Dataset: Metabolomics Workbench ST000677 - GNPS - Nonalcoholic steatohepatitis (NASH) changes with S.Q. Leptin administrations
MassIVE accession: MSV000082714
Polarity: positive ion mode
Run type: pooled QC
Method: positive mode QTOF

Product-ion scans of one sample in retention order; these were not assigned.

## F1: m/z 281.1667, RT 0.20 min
```
  151.027=100
  150.026=74
  149.022=52
  281.165=28
  207.091=18
  206.089=8
```

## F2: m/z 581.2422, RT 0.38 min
```
  482.928=100
  318.920=80
  136.940=48
  300.945=44
  218.944=42
  138.938=42
  498.897=40
  302.944=38
  316.920=36
  220.943=35
  480.930=34
  400.925=34
  283.109=22
  236.915=21
  276.901=18
  295.109=17
  234.920=13
  508.214=13
  112.895=13
  284.975=13
  416.895=11
  319.015=11
```

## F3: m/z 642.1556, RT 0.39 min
```
  642.156=100
  606.251=39
  292.876=39
  294.874=21
  234.917=21
  136.940=20
  112.897=20
  316.919=17
  609.346=17
  114.893=15
  544.705=14
  332.898=14
  559.991=13
  532.804=11
  218.941=11
  456.892=11
  544.024=10
  268.831=9
  300.941=9
  556.856=8
  496.902=8
  604.794=8
```

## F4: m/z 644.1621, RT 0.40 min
```
  644.165=100
  546.790=11
  292.872=9
  448.817=6
  316.921=6
  136.939=6
  595.327=5
  234.915=4
  332.890=4
  112.894=3
  294.875=3
  218.942=3
  414.898=3
  496.894=3
  300.947=3
  480.931=3
  545.871=3
  545.953=3
  464.788=3
  268.829=3
  308.850=3
  571.130=2
```

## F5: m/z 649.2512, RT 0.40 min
```
  649.257=100
  292.876=32
  316.918=29
  550.912=24
  136.941=20
  218.945=18
  294.872=17
  234.919=16
  567.311=16
  551.327=16
  548.952=15
  299.138=15
  112.895=15
  220.942=14
  491.008=14
  466.953=13
  332.893=12
  566.936=12
  302.944=11
  589.307=11
  452.805=11
  484.909=11
```

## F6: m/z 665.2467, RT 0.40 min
```
  567.315=100
  316.919=37
  605.250=36
  566.922=34
  616.356=30
  136.940=28
  292.879=27
  332.898=25
  318.921=22
  484.915=21
  234.915=21
  218.944=20
  220.940=19
  302.942=18
  566.758=16
  400.922=15
  236.918=15
  138.936=13
  564.918=12
  482.924=12
  564.950=12
  469.159=12
```

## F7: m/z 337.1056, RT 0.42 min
```
  337.106=100
  138.939=22
  238.915=15
  236.915=13
  136.940=6
  140.936=5
  233.043=1
  292.883=1
  178.876=1
```

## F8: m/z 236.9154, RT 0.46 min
```
  138.937=100
  136.939=53
  236.915=40
  176.872=6
```

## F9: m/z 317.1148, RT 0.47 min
```
  136.940=100
  317.114=78
  218.943=51
  234.917=22
  299.137=14
```

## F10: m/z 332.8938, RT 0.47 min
```
  136.940=100
  234.916=91
  332.893=43
```

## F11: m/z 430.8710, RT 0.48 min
```
  332.893=100
  234.915=90
  136.939=71
  430.870=27
  386.993=6
  349.075=5
  331.830=5
  176.876=4
```

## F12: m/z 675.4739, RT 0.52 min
```
  675.473=100
  437.192=54
  425.136=9
  666.961=4
```

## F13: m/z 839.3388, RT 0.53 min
```
  453.167=100
  425.136=46
  839.340=14
```

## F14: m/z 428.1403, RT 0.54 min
```
  428.138=100
  411.294=10
  145.122=2
  133.088=1
  411.167=1
  393.292=1
  419.799=1
  419.308=1
  89.061=1
  59.053=1
  375.293=1
  147.103=1
  177.113=1
```

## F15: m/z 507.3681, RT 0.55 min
```
  425.134=100
  507.366=62
  498.854=16
  409.164=5
  489.361=4
```

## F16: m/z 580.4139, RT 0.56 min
```
  580.412=100
  571.903=9
  476.155=4
  89.061=4
  159.135=3
  302.141=3
  166.085=3
  203.163=3
  145.121=2
  131.107=2
  147.100=2
  247.176=2
  177.116=2
  133.084=2
  563.214=2
  301.133=2
  189.150=2
  226.168=2
  578.561=2
  367.252=2
  514.358=2
  59.052=1
```

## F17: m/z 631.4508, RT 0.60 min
```
  631.446=100
  353.079=7
  622.939=4
  89.061=3
  177.113=2
  453.165=2
  159.137=2
  623.427=2
  133.087=2
  437.194=2
  191.129=1
  103.076=1
  203.169=1
  145.124=1
  147.100=1
  439.293=1
  59.053=1
  217.102=1
  189.145=1
  161.124=1
  145.119=1
  115.114=1
```

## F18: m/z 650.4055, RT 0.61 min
```
  650.405=100
  219.174=46
  415.211=13
  119.085=4
```

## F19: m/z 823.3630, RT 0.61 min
```
  437.193=100
  823.362=40
  409.160=26
```

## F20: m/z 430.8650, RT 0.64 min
```
  133.065=100
  297.132=79
  279.120=22
  415.210=22
  269.186=16
  413.192=14
  414.189=13
  413.313=12
  367.303=12
  395.304=11
  395.281=11
  280.129=7
  129.058=6
  119.083=6
  413.211=6
  414.214=5
  412.898=5
  120.088=5
  355.261=5
  105.071=4
```

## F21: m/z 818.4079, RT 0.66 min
```
  415.211=100
  432.237=55
  818.412=41
  387.185=27
  404.206=15
  119.086=8
  281.138=4
```

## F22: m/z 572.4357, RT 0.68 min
```
  572.434=100
  555.412=11
  513.176=9
  159.136=3
  438.194=3
  203.162=3
  371.231=3
  512.124=2
  217.178=2
  145.120=1
  101.096=1
  537.421=1
  89.060=1
  415.203=1
  189.149=1
  133.089=1
  261.206=1
  537.390=1
  219.155=1
  239.152=1
  514.182=1
  453.172=1
```

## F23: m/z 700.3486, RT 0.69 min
```
  286.143=100
  700.351=17
  201.053=4
```

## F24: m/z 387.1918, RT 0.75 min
```
  331.131=100
  387.194=98
  175.016=37
  370.186=16
  275.068=10
  314.124=10
  231.077=6
```

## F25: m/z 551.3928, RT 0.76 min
```
  551.394=100
  453.164=72
  491.121=15
  542.880=14
  415.211=5
  137.070=5
  133.086=4
  159.138=4
  533.392=4
  59.063=3
  513.139=3
```

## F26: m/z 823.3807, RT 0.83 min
```
  437.193=100
  823.377=63
  409.170=27
```

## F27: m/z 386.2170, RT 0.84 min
```
  369.182=100
  313.119=90
  257.056=10
  83.050=7
```

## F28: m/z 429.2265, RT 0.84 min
```
  429.226=100
  369.186=43
  119.085=36
  133.100=33
  313.119=29
  411.244=4
  105.074=4
  394.346=4
  149.094=4
  411.318=3
  257.059=3
  309.163=3
  83.053=3
  385.244=3
  295.121=2
  412.328=2
  135.081=2
  59.063=2
  412.297=2
  393.277=2
```

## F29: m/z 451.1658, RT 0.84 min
```
  451.161=100
  395.099=20
  331.129=16
  433.152=10
  377.091=8
  387.195=8
  175.015=5
  434.180=3
  321.025=3
  339.035=2
  391.164=2
  165.029=2
  410.180=2
  231.076=2
  275.068=1
  283.105=1
  181.020=1
  369.170=1
  433.345=1
  227.040=1
  433.286=1
  147.117=1
```

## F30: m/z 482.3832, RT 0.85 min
```
  447.347=100
  429.335=89
  465.358=87
  482.376=78
  411.325=37
  401.344=26
  419.352=13
  422.221=12
  291.231=7
  315.236=7
  387.314=6
  331.260=6
  421.217=6
  345.270=6
  405.333=5
  383.327=5
  319.264=5
  299.243=5
  317.246=5
  297.215=4
```

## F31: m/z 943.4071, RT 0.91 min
```
  529.208=100
  943.411=75
  473.144=53
  437.194=16
```

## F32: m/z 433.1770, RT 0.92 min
```
  416.215=100
  119.085=36
  120.089=20
  282.140=16
  135.080=15
  281.139=10
  136.084=9
  133.064=8
  415.212=5
  134.068=4
```

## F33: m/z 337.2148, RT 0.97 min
```
  337.218=100
  59.063=49
  133.063=6
  279.092=4
  159.117=3
  216.945=2
  319.259=2
```

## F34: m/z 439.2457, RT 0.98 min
```
  119.086=100
  439.248=81
  261.111=44
  133.064=12
  421.327=9
  403.322=7
  111.043=6
  305.177=5
  385.303=5
```

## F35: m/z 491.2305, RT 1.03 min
```
  491.235=100
  473.367=26
  59.062=13
  432.215=9
  455.355=7
  437.338=7
  403.362=7
  456.253=5
  431.259=4
  431.375=4
  413.340=3
  431.352=3
  213.159=3
  455.331=2
  377.272=2
  357.272=2
  409.181=2
  455.377=2
  455.271=2
  431.213=2
  133.100=2
  343.273=2
```

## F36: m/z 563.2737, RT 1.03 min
```
  563.274=100
  59.063=10
  503.279=3
  503.307=3
  557.393=2
  545.400=2
  483.399=1
  514.863=1
  317.188=1
  557.750=1
  527.321=1
  521.338=1
  466.382=1
  441.314=1
  405.163=1
  405.308=1
  285.166=1
  217.099=1
  557.729=1
```

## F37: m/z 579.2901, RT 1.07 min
```
  301.140=100
  579.288=34
```

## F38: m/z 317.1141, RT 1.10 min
```
  317.115=100
  282.252=54
  300.261=34
  264.247=10
  256.965=10
  281.249=8
  299.261=8
  246.231=7
  254.253=4
  300.221=2
```

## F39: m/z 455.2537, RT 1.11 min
```
  455.254=100
  59.063=38
  446.836=6
  437.340=4
  419.352=3
  401.346=2
  420.333=2
```

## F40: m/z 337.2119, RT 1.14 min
```
  337.213=100
  59.063=62
  133.065=16
  187.108=6
  159.116=4
  157.098=3
  119.089=3
  187.120=3
  216.943=3
```

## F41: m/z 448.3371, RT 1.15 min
```
  448.335=100
  439.824=12
  412.313=11
  413.310=9
  430.331=8
  59.053=6
  402.339=6
  175.130=5
  431.314=4
  133.086=4
  413.286=4
  133.070=4
  439.814=4
  413.366=4
  395.381=4
  347.159=3
  439.841=3
  173.155=3
  269.199=3
  431.253=3
  431.400=3
  219.156=2
```

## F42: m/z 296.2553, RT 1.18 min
```
  149.023=100
  279.157=24
  205.086=17
  296.256=14
```

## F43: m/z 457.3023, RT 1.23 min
```
  457.298=100
  59.063=15
  161.132=11
  439.364=9
  156.138=5
  399.244=4
  337.201=4
  133.103=3
  157.137=3
  421.383=3
  119.090=3
  60.064=2
  386.310=2
  281.144=2
  135.077=2
  217.193=2
  225.180=2
  440.328=2
  404.322=2
  177.126=2
  422.346=1
  440.271=1
```

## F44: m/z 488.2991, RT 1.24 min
```
  415.211=100
  471.270=97
  119.085=61
  249.109=53
  471.334=41
  133.063=39
  435.370=25
  309.171=24
  417.367=20
  291.159=17
  135.079=16
  231.104=14
  453.372=12
  435.389=12
  281.136=10
  471.402=9
  277.214=9
  417.339=9
  453.392=9
  159.116=8
  88.113=7
  391.341=7
```

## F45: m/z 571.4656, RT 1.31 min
```
  571.468=100
  184.072=27
  59.063=14
  185.077=9
  536.411=8
  535.414=5
  553.344=5
  554.405=4
  542.308=4
  542.339=4
  554.421=3
  513.331=3
  104.107=3
  366.263=2
  553.316=2
  536.393=2
  518.398=2
  511.298=2
  510.221=2
  186.072=2
  301.139=2
  293.206=2
```

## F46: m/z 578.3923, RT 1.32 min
```
  520.339=100
  578.393=17
  184.072=13
  502.328=6
```

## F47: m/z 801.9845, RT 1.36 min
```
  542.320=100
  801.984=36
  483.249=21
```

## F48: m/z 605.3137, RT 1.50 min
```
  605.319=100
  547.359=25
  545.312=7
  59.062=5
  546.355=4
  184.072=3
  317.179=3
  261.044=1
  520.325=1
  545.399=1
  507.275=1
```

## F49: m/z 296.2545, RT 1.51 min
```
  149.023=100
  279.159=21
  205.085=18
```

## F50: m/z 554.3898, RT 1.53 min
```
  496.339=100
  184.073=31
  554.392=19
  478.329=4
```

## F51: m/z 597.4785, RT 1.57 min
```
  597.476=100
  496.340=36
  59.062=10
  184.072=5
  537.280=3
  497.354=3
  535.288=3
  518.321=3
  579.483=3
  580.451=2
  562.412=2
  479.271=2
  478.320=1
  104.104=1
```

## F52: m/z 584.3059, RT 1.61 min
```
  584.307=100
  497.344=21
  525.236=12
  496.337=4
  421.230=3
  549.446=3
  524.328=3
  184.072=3
  104.106=3
  567.464=2
  567.442=1
  549.471=1
  566.396=1
```

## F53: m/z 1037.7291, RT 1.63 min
```
  518.321=100
  519.322=56
  542.318=19
  569.343=11
  496.334=10
  459.246=7
  497.343=7
  534.301=5
  568.328=4
```

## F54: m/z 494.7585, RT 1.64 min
```
  435.168=100
  477.387=82
  184.073=51
  436.181=50
  477.208=41
  441.352=31
  228.998=21
  229.007=18
  119.086=17
  476.381=17
  195.098=13
  375.196=12
  476.288=9
  464.257=9
  458.376=9
  145.099=7
  476.401=7
  432.196=6
  88.110=6
  476.422=4
  473.279=4
  459.351=4
```

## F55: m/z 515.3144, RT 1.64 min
```
  515.314=100
  478.325=11
  104.107=8
  485.779=5
  431.184=3
  313.271=3
  513.676=2
  240.097=2
  281.252=1
  478.259=1
  419.184=1
  444.389=1
  162.947=1
  184.074=1
  476.770=1
  475.213=1
  479.331=1
  462.395=1
  330.207=1
  419.202=1
  329.213=1
  478.277=1
```

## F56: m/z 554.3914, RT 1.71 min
```
  496.340=100
  554.394=14
  184.073=12
  478.329=8
```

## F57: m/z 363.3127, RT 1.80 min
```
  195.123=100
  363.316=78
  281.176=32
  133.083=25
  303.229=21
  328.251=12
  303.131=12
  133.094=12
  177.109=11
  89.061=11
  251.044=11
  151.098=11
  303.214=9
  151.113=8
  247.138=8
```

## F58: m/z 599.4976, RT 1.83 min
```
  599.491=100
  59.063=10
  319.196=9
  581.356=1
  470.222=1
  526.314=1
  581.492=1
  544.329=1
  539.252=1
  539.345=1
  133.084=1
  337.213=1
  219.174=1
```

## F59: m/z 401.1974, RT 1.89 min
```
  401.198=100
  341.184=15
  319.196=8
  281.185=5
  341.103=4
  267.162=3
  359.181=2
  313.153=2
  383.253=1
  341.220=1
  341.236=1
  59.065=1
  365.337=1
  88.121=1
  85.031=1
```

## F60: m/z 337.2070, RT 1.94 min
```
  59.063=100
  319.195=56
  337.212=54
  320.288=22
  151.095=17
  152.100=9
  170.995=6
  89.061=6
  279.082=6
```

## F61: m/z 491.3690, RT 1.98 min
```
  435.169=100
  229.002=37
  491.370=27
  183.041=13
  379.107=10
  165.030=8
```

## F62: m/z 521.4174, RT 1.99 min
```
  521.415=100
  503.410=73
  504.254=51
  465.179=43
  467.390=23
  401.197=17
  485.400=15
  448.196=14
  259.011=12
  510.350=12
  405.373=9
  503.338=8
  184.072=8
  213.053=8
  391.348=6
  447.193=5
  313.125=5
  195.042=5
  314.123=4
  331.258=3
  462.240=3
```

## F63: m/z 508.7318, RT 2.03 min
```
  473.364=100
  435.166=83
  378.092=82
  184.072=67
  491.376=66
  251.203=48
  323.031=43
  104.108=39
  491.219=35
  491.234=34
  491.358=27
  455.349=26
  453.115=26
  88.115=24
  403.342=24
  367.283=23
  245.183=19
  506.752=18
  491.291=18
  490.300=18
  473.397=17
  453.125=17
```
